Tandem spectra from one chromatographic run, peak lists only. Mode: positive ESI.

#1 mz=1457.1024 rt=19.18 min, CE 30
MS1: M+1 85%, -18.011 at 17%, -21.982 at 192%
peaks <- data.frame(mz = c(103.0585, 105.0599, 127.1020, 146.9815, 238.9211, 358.7025, 395.1277, 427.1159, 542.4894, 549.4867, 571.4619, 666.4794, 695.4609, 725.5488, 754.5237, 1204.0101, 1215.3397),
  intensity = c(87, 92, 96, 484, 85, 98, 101, 97, 999, 114, 286, 952, 244, 290, 298, 111, 113))

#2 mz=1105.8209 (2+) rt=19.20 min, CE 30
peaks <- data.frame(mz = c(173.8937, 194.4930, 376.0581, 467.6539, 542.4890, 543.4954, 549.4881, 571.4726, 666.4812, 667.4911, 695.4612, 699.1478, 725.5500, 726.1591, 726.5602, 727.3848, 754.5324, 757.0967),
  intensity = c(107, 108, 150, 149, 999, 649, 297, 639, 739, 384, 746, 200, 569, 175, 301, 188, 908, 203))

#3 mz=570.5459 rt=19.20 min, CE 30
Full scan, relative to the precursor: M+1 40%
peaks <- data.frame(mz = c(57.0701, 59.9724, 67.0545, 81.0699, 85.1008, 91.8807, 92.0104, 95.0854, 114.9861, 116.0762, 121.1017, 217.9288, 314.2145, 396.2476, 570.5474),
  intensity = c(737, 317, 448, 612, 457, 340, 343, 619, 369, 419, 594, 377, 372, 367, 999))

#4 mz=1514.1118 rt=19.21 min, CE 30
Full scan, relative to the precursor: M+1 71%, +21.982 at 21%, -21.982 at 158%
peaks <- data.frame(mz = c(124.9999, 146.9816, 184.0731, 198.0890, 571.4713, 598.4879, 721.4786, 732.5482, 754.5331, 755.5341, 782.5547),
  intensity = c(46, 95, 999, 33, 24, 34, 25, 40, 24, 25, 30))

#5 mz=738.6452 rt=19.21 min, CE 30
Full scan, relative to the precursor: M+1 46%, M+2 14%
peaks <- data.frame(mz = c(86.0962, 92.0104, 124.9993, 184.0727),
  intensity = c(46, 26, 30, 999))

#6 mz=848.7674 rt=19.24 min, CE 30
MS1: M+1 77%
peaks <- data.frame(mz = c(84.0306, 124.8393, 146.9809, 147.0373, 221.2802, 350.8311, 360.8987, 398.4889, 815.6503, 815.7972, 834.1234),
  intensity = c(545, 567, 999, 573, 631, 716, 777, 693, 754, 844, 795))

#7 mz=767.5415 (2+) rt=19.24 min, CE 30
peaks <- data.frame(mz = c(121.1010, 135.9220, 146.9814, 184.0727, 185.0761, 298.2964, 361.6472, 549.4866, 571.4706, 597.4827, 626.5122, 695.4542, 721.4621, 754.5264, 780.5428, 870.7547),
  intensity = c(79, 78, 999, 994, 145, 84, 77, 140, 310, 368, 279, 166, 155, 254, 250, 89))

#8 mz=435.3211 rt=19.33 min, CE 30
peaks <- data.frame(mz = c(50.1888, 51.1537, 52.4060, 58.2881, 61.4730, 62.5492, 74.4485, 77.3057, 77.4714, 89.4296, 97.7867, 103.8528, 249.8878, 284.8990),
  intensity = c(694, 655, 688, 849, 699, 756, 934, 798, 989, 886, 775, 773, 999, 802))

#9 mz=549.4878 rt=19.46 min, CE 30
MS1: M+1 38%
peaks <- data.frame(mz = c(57.0701, 67.0541, 69.0699, 69.9484, 71.0855, 81.0696, 83.0854, 85.1014, 88.1120, 92.0087, 95.0853, 97.1011, 102.1275, 109.1011, 135.1170, 136.9867, 223.1863, 538.3848, 549.4821),
  intensity = c(812, 363, 538, 250, 457, 707, 699, 256, 516, 276, 999, 419, 737, 433, 325, 306, 340, 380, 960))

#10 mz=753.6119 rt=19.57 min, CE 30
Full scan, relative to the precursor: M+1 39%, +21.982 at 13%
peaks <- data.frame(mz = c(86.0961, 92.0104, 124.9997, 184.0728),
  intensity = c(58, 61, 32, 999))

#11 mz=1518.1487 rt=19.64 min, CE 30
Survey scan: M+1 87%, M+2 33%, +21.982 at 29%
peaks <- data.frame(mz = c(124.9996, 130.1988, 146.9816, 150.0828, 184.0728, 215.7183, 273.3114, 722.8040, 1092.8918),
  intensity = c(50, 20, 43, 22, 999, 22, 25, 22, 26))

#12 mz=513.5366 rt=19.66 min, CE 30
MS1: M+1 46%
peaks <- data.frame(mz = c(82.0651, 92.0063, 92.0122, 259.3111, 271.3109, 274.9292, 289.3223, 354.7939, 494.3855),
  intensity = c(21, 36, 33, 114, 999, 23, 121, 22, 21))

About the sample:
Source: Mus musculus
Acquired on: Thermo Q Exactive Orbitrap
Treatment: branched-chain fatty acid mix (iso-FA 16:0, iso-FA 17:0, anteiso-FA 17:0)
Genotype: wild type
Dose: 100 uM
Material: differentiated adipocytes (cultured cells)
Time: 96 h
Strain: 3T3-L1
Dataset: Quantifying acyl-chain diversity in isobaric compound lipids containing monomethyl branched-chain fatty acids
